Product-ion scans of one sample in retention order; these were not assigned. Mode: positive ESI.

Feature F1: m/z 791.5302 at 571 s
low (<10%): m/z 789.5338,727.4809,703.5127,619.5247,616.5176,615.4926,555.3343,551.2189,536.2993,535.2974,521.2852,513.3167,512.2786,457.3236,428.3740,424.3644,325.1952,299.1761,280.1245,269.2095,267.1469,265.1763,202.1704,177.0872,95.0850
mid (10-30%): m/z 511.2830,184.0749
top (>70%): m/z 791.5322

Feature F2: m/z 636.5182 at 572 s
low (<10%): m/z 282.1307,280.1213,265.0941,263.1093,246.0998,238.1043,225.0745,220.1369,218.1264,175.0758,168.1085,165.1323,161.0613,151.0945,147.1212,107.0861,107.0546
mid (10-30%): m/z 265.1291,236.1253,216.1029,193.0851,192.1379,190.1249,163.1130,150.0904
high (30-70%): m/z 262.1060,220.0958
top (>70%): m/z 264.1225

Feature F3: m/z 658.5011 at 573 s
low (<10%): m/z 656.5189,656.4776,617.4418,589.4851,544.3664,491.3676,434.2532,432.2256,418.2360,416.2469,388.2502,368.1678,325.2364,322.1314,315.1868,269.1997,257.0701,241.1902,225.0752,221.0801,205.1995,165.0901,149.1414,137.0569,135.1125
mid (10-30%): m/z 547.3834,546.3852
top (>70%): m/z 658.5035

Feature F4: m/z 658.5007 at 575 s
low (<10%): m/z 635.2094,544.3476,469.3547,436.2624,435.2414,434.2488,432.2607,429.2220,411.3882,399.2602,391.2551,332.1074,270.0926,260.2259,243.0933,229.1666,229.0036,221.0083,208.1130,205.1257,205.0826,195.0993,165.0855,153.1273
mid (10-30%): m/z 656.4939,546.3720,173.0827
top (>70%): m/z 658.4976

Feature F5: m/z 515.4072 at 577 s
low (<10%): m/z 512.4264,485.3953,483.4499,483.3084,478.3530,374.1827,361.0954,351.2862,341.3113,287.1228,273.1295,267.0007,255.2099,218.0893,218.0586,203.1729,165.0885,147.1147,144.9373,115.0756,109.0952
mid (10-30%): m/z 484.3844
top (>70%): m/z 515.4139,483.3814

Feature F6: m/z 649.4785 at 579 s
low (<10%): m/z 481.2665,422.2427,397.2950,317.2037,294.2466,291.2322,282.1140,279.1064,258.2667,223.0428,207.0993,203.1783,185.1361,133.0974,122.0652
mid (10-30%): m/z 647.4737,647.4414,495.2688,468.3644,324.2582,217.1161,204.1121,193.0871,183.1281,167.1501,165.0565,161.0993
top (>70%): m/z 649.4775

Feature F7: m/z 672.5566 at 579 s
mid (10-30%): m/z 639.5011,630.3860,427.3617,395.3907,395.2301,330.2473,327.2325,327.1992,319.2399,269.2375,262.2575,251.1770,231.1408,217.1293,217.0790,194.1244,191.1048,189.1641,187.1591,181.1210,169.1265,167.0497,166.0913,161.1298,121.0767,111.0430
high (30-70%): m/z 629.3745
top (>70%): m/z 165.0916

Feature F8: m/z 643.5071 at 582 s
low (<10%): m/z 641.4715,498.3947,459.3766,424.3667,412.3556,406.3464,365.1876,353.2740,338.2357,317.2081,314.1937,313.2730,265.1864,249.1434,235.1687,227.0894,209.1595,205.1215,194.1208,178.0925,173.1320,165.0916,145.0464,126.0565
mid (10-30%): m/z 497.3792
high (30-70%): m/z 337.2328,193.1174
top (>70%): m/z 177.0876

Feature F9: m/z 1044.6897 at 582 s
low (<10%): m/z 1042.7368,1042.6516,986.6428,985.6663,928.6187,708.5945,702.2831,670.4143,629.4322,579.3759,516.1541,450.2240,441.2867,405.3469,405.1898,395.2804,386.1990,359.2596,358.2088,348.1289,192.1114,188.0321,165.0796,159.1172,120.0525,111.1196
mid (10-30%): m/z 432.2052
top (>70%): m/z 1044.6990

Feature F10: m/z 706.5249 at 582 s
low (<10%): m/z 669.4445,596.3998,548.3898,439.2774,409.2956,354.3375,310.2662,297.3058,288.1229,269.2373,265.1720,233.2263,187.1555,180.0587,179.1803,177.0876,131.0835
mid (10-30%): m/z 704.5099,550.4105,465.2656,446.3004,423.3629,380.2073,376.2746,362.1931,193.0833
high (30-70%): m/z 594.3921
top (>70%): m/z 706.5219

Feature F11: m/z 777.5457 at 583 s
low (<10%): m/z 775.5668,522.3136,522.2531,521.3913,511.2859,498.3150,491.3116,453.3378,391.2581,362.3390,352.2379,339.2790,335.2776,329.2500,241.1859,217.1205,203.0511,185.1254,184.0751,178.0027,165.0589,163.1113,161.0945,145.0992,132.0905
mid (10-30%): m/z 521.3061,497.3046
top (>70%): m/z 777.5463

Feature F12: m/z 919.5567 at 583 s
mid (10-30%): m/z 917.6303,903.5501,902.5398,901.5338,900.5467,899.5253,843.5480,841.5443,720.3422,641.2391,625.2925,610.2776,608.2948,593.2590,592.2743,591.2896,576.2601,575.2631,548.2848,538.2598,537.2458,516.2482,503.2488,416.1877,159.1148
high (30-70%): m/z 917.5322,609.2744
top (>70%): m/z 919.5576

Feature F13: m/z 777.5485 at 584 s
low (<10%): m/z 775.5958,684.5171,522.3069,521.2577,499.3235,497.3105,478.3515,453.3269,447.4270,410.3597,364.2755,337.2851,313.2682,299.2563,259.2122,251.1345,217.0993,184.0738,178.1045,169.1972,159.1119,147.1215,141.0772,129.0557,119.0833,101.0231
mid (10-30%): m/z 521.3103
top (>70%): m/z 777.5520

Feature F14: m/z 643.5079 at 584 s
low (<10%): m/z 641.5228,641.4985,498.3664,411.3666,409.3022,399.1219,384.2279,353.2721,339.2506,327.2853,313.2683,265.1735,194.1245,191.1075,179.1016,178.0880,177.1622,159.1230,148.0590,133.1005,109.1022,95.0877
mid (10-30%): m/z 497.3854,365.1936,338.2330
high (30-70%): m/z 337.2353,193.1172
top (>70%): m/z 177.0870

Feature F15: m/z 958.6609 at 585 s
low (<10%): m/z 956.7371,956.6345,956.5311,955.7038,954.6716,900.6528,899.6649,898.6428,847.5469,780.6497,732.4114,677.3571,645.2020,620.3021,468.7269,430.2093,417.2052,406.1823,367.2006,342.1696,311.2896,281.1423,167.0613,130.0884,125.1367,123.0825,107.0853
top (>70%): m/z 958.6628

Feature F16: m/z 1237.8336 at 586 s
low (<10%): m/z 899.5944,843.5400,786.4422
mid (10-30%): m/z 953.5410,900.5900,899.4924,898.4648,842.4268,787.4841,787.3530,733.4297,731.2852,676.3513,621.3005,620.2970,415.1835
high (30-70%): m/z 897.4828,786.3574,732.4265,731.4100,730.2991,619.2881,564.2315
top (>70%): m/z 841.4211,785.3532,729.2927,675.3583,563.2286

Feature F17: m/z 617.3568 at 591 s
mid (10-30%): m/z 615.5214,353.0065,342.2992,336.3246,336.2762,336.1254,335.1733,333.1598,312.2451,312.0255,288.1585,285.2742,243.2104,223.1108,211.0236,189.0131,159.1218
high (30-70%): m/z 601.5142,540.2106,408.1992,335.2630,261.2155,190.1284,174.1353,131.0086,109.1009
top (>70%): m/z 341.3036,219.1748

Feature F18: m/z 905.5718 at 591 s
low (<10%): m/z 902.5488,696.6105,627.3942,624.2187,533.2804,506.3443,289.0872,150.1379,111.1113
mid (10-30%): m/z 903.6879,903.5677,901.5309,887.5406,886.5601,629.2769,628.2744,626.2582,625.2656,625.2180,624.2642,610.2658,608.2560,595.2767,567.2581,566.2459
high (30-70%): m/z 565.2153
top (>70%): m/z 905.5784,627.2794

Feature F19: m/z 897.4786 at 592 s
mid (10-30%): m/z 840.7315,839.6636,711.2730,675.3607,641.4551,620.2926,533.2533,362.2846,344.1475,316.1524,290.1670,288.1558,286.1585,205.1176,179.1402,98.0723
high (30-70%): m/z 895.6960,676.3577,619.2924,564.2362,563.2667,437.2349,415.1639,380.1646,363.1634,163.1078
top (>70%): m/z 563.2241,362.1601

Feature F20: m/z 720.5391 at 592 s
low (<10%): m/z 718.5353,549.3948,423.3810,392.2875,372.2510,346.2830,324.2209,324.1402,285.2423,280.1490,250.1031,232.1213,218.1238,213.1599,181.1001,177.0532,97.0626
mid (10-30%): m/z 609.4175,566.4262,564.4170,497.2948,496.2876,452.2968,436.2671,390.2602,278.1367
high (30-70%): m/z 608.4108
top (>70%): m/z 720.5420

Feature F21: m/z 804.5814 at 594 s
low (<10%): m/z 553.5125,550.3061,525.2959,489.3242,479.2777,416.2727,412.3201,374.1522,315.2838,314.2248,313.2264,306.1781,257.2474,250.0768,240.2455,233.1402,187.0809,184.0677,183.1239,165.0851,149.0588,132.1034,111.0788
mid (10-30%): m/z 552.5076,314.2789,239.2375
high (30-70%): m/z 551.5074
top (>70%): m/z 313.2750

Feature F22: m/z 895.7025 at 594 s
low (<10%): m/z 892.7507,696.5997,620.3126,509.3309,320.1482,313.2725,289.1805,257.2341,113.0571
mid (10-30%): m/z 895.6949,838.6326,676.3501,675.3469,619.2901,564.2428,563.2173,469.2196,434.2204,364.1563,363.1713,316.1522,300.1617,298.1390,272.1685
high (30-70%): m/z 436.2278,380.1657,360.1486
top (>70%): m/z 362.1605

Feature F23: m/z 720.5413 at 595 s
low (<10%): m/z 718.5358,610.4161,607.3936,564.4175,452.2985,437.2983,436.2819,411.3647,392.2604,390.2702,384.1671,372.2556,325.1512,278.1359,260.1275,235.1501,232.0929,229.1685,188.1486,137.0605,135.1117
mid (10-30%): m/z 609.4185,548.3865,497.2934,496.2971,324.1470
high (30-70%): m/z 608.4180
top (>70%): m/z 720.5397

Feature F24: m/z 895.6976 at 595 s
low (<10%): m/z 799.4891,613.3007,604.4096,492.3162,425.3664,378.1615,374.9932,363.1957,361.1392,332.1445,318.1739,273.1677,254.0920,181.0539,147.0833
mid (10-30%): m/z 895.6880,675.3572,619.2953,564.2213,563.2496,463.2432,436.2396,390.1353,363.1654,360.1426,335.1605
high (30-70%): m/z 380.1638
top (>70%): m/z 362.1605

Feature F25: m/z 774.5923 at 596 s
mid (10-30%): m/z 759.5723,733.5323,617.3983,616.3616,568.4509,556.4376,553.4002,513.3633,511.1470,497.3355,397.3807,313.2622,313.1812,294.1916,293.1989,265.0964,247.2076,226.1066,184.0755,165.0918,163.1160,161.1358,157.1031
high (30-70%): m/z 555.4085,512.3611,219.1737
top (>70%): m/z 774.5874,511.3550

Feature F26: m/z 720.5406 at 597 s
low (<10%): m/z 610.4212,564.4470,548.3846,497.2958,452.2976,435.3234,411.3604,390.2683,372.2531,346.2657,340.1675,324.1489,277.1859,263.1430,260.1365,234.1521,216.1421,158.0949,149.1321,135.1156
mid (10-30%): m/z 609.4330,436.2704,280.1570,278.1349,262.1383
high (30-70%): m/z 608.4132,496.2845
top (>70%): m/z 720.5404

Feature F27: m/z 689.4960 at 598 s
low (<10%): m/z 687.4708,647.2767,578.3763,466.2401,451.3362,435.2727,411.2003,399.2737,390.1366,367.3389,325.2067,300.2874,296.1540,282.0503,275.2347,243.1088,229.0261,209.1154,189.0989,107.0883
mid (10-30%): m/z 577.3831,577.3294,465.2491,328.2424,263.2397,259.1961,209.0152
top (>70%): m/z 689.4974

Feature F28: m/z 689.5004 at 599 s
low (<10%): m/z 687.5432,672.5665,641.3798,634.4317,633.4435,571.9170,467.2572,466.2541,411.3275,411.2506,397.1399,341.3046,299.1964,245.9576,212.1518,191.1656,189.1615,187.1420,183.1100,149.1044,147.1210,145.1033,130.0678,107.0843
mid (10-30%): m/z 579.3970,465.2544
high (30-70%): m/z 577.3668
top (>70%): m/z 689.4931

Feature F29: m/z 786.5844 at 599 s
low (<10%): m/z 676.4626,675.4575,672.4588,610.9559,566.3391,548.3804,483.1451,439.2990,428.3604,388.3410,381.2774,377.1650,279.0771,265.2474,263.2583,262.2578,246.1494,219.1324,203.1123,195.0003,177.1612,162.1333,152.1088,127.1143,107.0893
mid (10-30%): m/z 784.5598,674.4644
top (>70%): m/z 786.5820

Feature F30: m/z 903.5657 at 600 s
low (<10%): m/z 901.6479,901.5490,887.5576,886.5769,868.5622,867.5764,627.2860,624.2659,611.2859,608.1976,607.2452,606.2587,592.1943,575.2780,565.2552,549.2554,548.2599,533.2596,531.2305
mid (10-30%): m/z 885.5494,625.2549,610.2739,608.2711,593.2850
high (30-70%): m/z 903.5679,609.2738,592.2726
top (>70%): m/z 591.2612

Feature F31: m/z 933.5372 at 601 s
low (<10%): m/z 931.7073,931.6227,917.5651,917.5161,830.5249,692.2849,691.2758,674.2670,673.2574,623.2498,611.2587,607.2433,574.2099,573.2173,546.2112,545.2109,529.2328,499.2130,470.2819,463.2863,443.2272
mid (10-30%): m/z 933.5407,916.5269,915.5165,655.2501,517.2263
high (30-70%): m/z 606.2457
top (>70%): m/z 605.2366

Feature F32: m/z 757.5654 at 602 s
low (<10%): m/z 699.4656,698.8403,691.9644,645.4457,617.4846,611.1949,600.4821,576.5109,516.3849,512.2736,475.3222,474.3504,389.3172,348.1316,319.2266,295.1984,289.1120,265.2397,253.1035,244.1317,243.2120,237.1781,191.1761,177.0563,171.1220,151.1104,101.0307
top (>70%): m/z 757.5728

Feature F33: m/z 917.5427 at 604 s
low (<10%): m/z 691.3035
mid (10-30%): m/z 915.6342,914.6572,902.5334,901.5249,900.5437,899.5322,839.5026,649.2665,643.2405,641.2586,622.2659,621.2689,620.2618,607.2566,591.2566,589.2391,581.2786,533.2244,521.2138,519.1909,506.2299,475.2097,474.1959,473.1781
high (30-70%): m/z 535.2230,534.2189
top (>70%): m/z 917.5433

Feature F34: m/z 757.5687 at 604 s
low (<10%): m/z 149.1282
mid (10-30%): m/z 712.5797,690.5040,645.4561,572.4487,516.3903,507.2153,435.3352,433.2653,411.3553,383.1976,342.0785,341.2891,335.2094,326.1254,319.2007,313.2654,309.1269,299.0744,293.2117,233.2184,217.1581,213.1576,149.0954,121.1051,109.1060,105.0709
top (>70%): m/z 757.5625

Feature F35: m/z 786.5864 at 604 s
low (<10%): m/z 729.5446,725.5300,675.4436,560.3128,518.4065,466.3036,461.1170,439.2280,438.1747,429.3554,411.3571,411.2298,389.1910,348.1709,317.2081,310.1465,301.2110,241.0716,235.2391,235.1326,173.0785,165.1277,163.1088,161.1225
mid (10-30%): m/z 784.5702,674.4598,263.2349
top (>70%): m/z 786.5827

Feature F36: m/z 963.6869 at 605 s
mid (10-30%): m/z 960.1571,959.6262,959.5777,917.6444,903.6491,902.6410,859.5832,836.5955,789.5236,780.5450,765.5419,746.5842,723.4838,624.5468,603.3880,585.3752,573.3545,539.3738,488.3176,481.3636,470.9897,467.3294,207.1315
high (30-70%): m/z 962.1620,961.7250,961.6741,961.1834
top (>70%): m/z 960.6510

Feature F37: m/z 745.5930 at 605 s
low (<10%): m/z 743.5158,729.5367,726.3702,715.5803,703.6055,659.5518,611.1456,602.8808,601.4534,572.4835,505.3322,437.3888,435.3651,383.3666,368.2161,291.0906,268.1750,257.2422,252.0445,187.0020,165.1137,151.1111,147.1182,135.1146,109.1042
mid (10-30%): m/z 702.6125,701.5898
top (>70%): m/z 745.5965

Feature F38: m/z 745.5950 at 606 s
low (<10%): m/z 743.6133,726.5621,703.6276,613.4724,574.5002,562.9888,456.3562,450.0788,384.3166,377.2936,377.2737,347.2781,335.2036,317.1279,305.2379,253.1193,247.0211,237.0809,193.1528,189.1206,185.0280,178.1685,151.1121,147.0460,101.0719
mid (10-30%): m/z 702.6203,701.6005
top (>70%): m/z 745.5962

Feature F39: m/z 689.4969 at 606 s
low (<10%): m/z 687.5258,634.4418,633.4387,618.4354,613.4866,455.3555,430.3237,417.3126,409.1876,335.1414,300.1690,294.2270,289.2795,253.0549,229.0901,197.0786,191.1102,187.0098,186.1097,183.1349
mid (10-30%): m/z 686.5582,578.3741,465.2540,353.1328,165.1307,135.1216
high (30-70%): m/z 577.3733
top (>70%): m/z 689.4934

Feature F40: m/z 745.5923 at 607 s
mid (10-30%): m/z 743.5259,742.5440,741.5907,701.6102,701.4459,670.2797,662.4951,619.4933,564.5690,467.3123,439.3305,365.2683,355.0912,343.2758,337.1707,319.2345,305.2858,242.2557,239.1726,207.2150,203.0680,199.0728,183.1308,163.1545,159.0779,139.1519,123.1196
top (>70%): m/z 745.5951

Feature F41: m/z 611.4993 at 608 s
low (<10%): m/z 609.4459,596.5554,473.2485,403.3136,398.3028,383.2636,345.2382,337.2832,335.2555,332.1837,303.1690,286.2594,268.2581,265.1884,262.0572,251.1615,233.1835,229.1396,213.1106,205.1541,179.1056,167.0684,155.9604,109.0981
mid (10-30%): m/z 611.4946,335.2127,334.2129
top (>70%): m/z 333.2021

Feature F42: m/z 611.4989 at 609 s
low (<10%): m/z 609.5533,609.4478,591.2636,543.3604,383.2612,383.2180,355.0766,350.2735,334.3558,331.1803,328.2420,327.2242,325.2445,299.1262,299.0509,286.2762,265.2465,250.2738,235.1234,207.1718,179.0902,161.1293,125.0186,117.9581
mid (10-30%): m/z 334.2025,332.1818,268.2612
top (>70%): m/z 333.2024

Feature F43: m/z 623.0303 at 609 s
low (<10%): m/z 216.1435
mid (10-30%): m/z 541.0098,539.8937,518.3544,475.9806,457.9974,456.1513,455.9760,413.9679,395.9649,393.9912,374.0363,353.9484,334.2359,331.9615,329.9486,321.1652,311.9433,290.0081,270.9119,201.1096,168.0002,163.0416,149.9525,141.0827
high (30-70%): m/z 558.0201,477.9896
top (>70%): m/z 540.0063

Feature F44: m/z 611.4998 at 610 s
low (<10%): m/z 415.0245,402.9797,400.9695,393.1637,386.9305,355.0666,334.2033,332.8359,285.0172,266.9907,256.2628,227.1853,223.0957,223.0746
mid (10-30%): m/z 547.2421,403.9944,357.0695,332.7086,331.1895,326.9550,299.0623,261.1289,255.1011,239.1039,223.8892,181.0832,149.0343
top (>70%): m/z 333.2022

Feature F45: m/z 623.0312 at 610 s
mid (10-30%): m/z 541.0135,475.9846,457.9785,457.0097,455.9809,415.9694,415.9346,413.9715,396.0363,394.9634,355.0269,331.9435,329.9483,311.9907,309.1827,274.0906,269.9532,250.8987,225.9638,205.0508,196.1228,190.9531,168.0036
high (30-70%): m/z 558.0183,540.0070,478.9837,477.9855
top (>70%): m/z 623.0377

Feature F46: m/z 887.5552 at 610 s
low (<10%): m/z 569.3564,261.2143,189.0067
mid (10-30%): m/z 885.6533,869.5575,828.6173,809.5234,703.4124,635.3055,595.2572,592.2628,543.3873,534.2468,534.1574,487.2484,375.3250,274.1469,269.0691,264.9969,225.9893,211.1534,131.1174,107.0830
high (30-70%): m/z 594.2722,533.2764,533.2388
top (>70%): m/z 887.5665,593.2750

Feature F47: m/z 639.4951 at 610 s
mid (10-30%): m/z 637.4955,635.4465,607.2831,411.2061,398.3865,380.3719,362.8342,362.2125,338.2798,337.3192,335.2508,327.3346,321.2969,319.1216,308.3106,303.2194,303.1910,303.1339,251.1586,163.1099,145.0923
high (30-70%): m/z 409.6833,359.2571,329.1501,327.2234,269.2327,225.1007
top (>70%): m/z 337.2714

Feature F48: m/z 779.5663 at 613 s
low (<10%): m/z 526.3743,521.3822,434.3152,357.1318,319.1535,309.1465,280.0402,251.1329,184.0691,145.0496
mid (10-30%): m/z 777.5787,776.5659,775.5740,716.5800,613.4773,523.3234,521.3998,511.2925,420.9992,332.2003,311.2754,229.1958,203.1780,203.0249,161.1341,135.0801,95.0855
top (>70%): m/z 779.5710

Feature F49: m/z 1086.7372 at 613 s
low (<10%): m/z 1026.7078,961.1573,939.6312,914.1186,687.4714,668.2814,646.3087,640.5053,639.2614,615.3932,522.1699,471.3446,433.1893,421.0818,396.1873,387.2809,386.1811,342.1967,305.0925,263.2003,227.1023,206.1970,205.1269,106.0672
mid (10-30%): m/z 1084.7499,1084.6934,426.1721
top (>70%): m/z 1086.7415

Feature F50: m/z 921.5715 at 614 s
low (<10%): m/z 919.5375,918.5898,918.5343,906.5640,886.5507,825.5269,679.3069,610.2463,593.2610,563.2096
mid (10-30%): m/z 905.5580,871.5123,852.6572,843.5590,641.2441,640.2396,639.2527,623.2395,622.2329,591.2630,589.2018,579.2111,562.2260,561.2123
high (30-70%): m/z 904.5575,621.2338
top (>70%): m/z 921.5673,903.5563

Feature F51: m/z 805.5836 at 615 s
low (<10%): m/z 802.6297,784.6163,724.5699,713.5856,651.1962,639.5313,630.2867,622.5662,611.4513,605.4415,532.0422,508.2578,499.3316,315.3005,273.1095,259.1619,245.2271,219.1692,189.1719,145.1034,121.1021
mid (10-30%): m/z 803.5765,521.2968,453.3237,421.2559,311.2429,159.0835
top (>70%): m/z 805.5877

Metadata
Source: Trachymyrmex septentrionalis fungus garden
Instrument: maXis
Study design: Fungus garden extracts from Trachymyrmex septentrionalis ant colonies were profiled by LC-MS/MS to test an ion identity networking workflow. The design is observational across colonies, with methanol blanks and a standard mix.
Preparation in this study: Fungus gardens extracted with dichloromethane:methanol 2:1; UltiMate 3000 UPLC, Kinetex C18 1.7 um 50x2.1 mm column, maXis Q-TOF, ESI positive.
Sample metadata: material: fungus garden; method: reverse phase C18, ESI positive, maXis Q-TOF; extract: dichloromethane-methanol 2:1; latitude and longitude as deposited: 39.87 N, 74.52 W
Project: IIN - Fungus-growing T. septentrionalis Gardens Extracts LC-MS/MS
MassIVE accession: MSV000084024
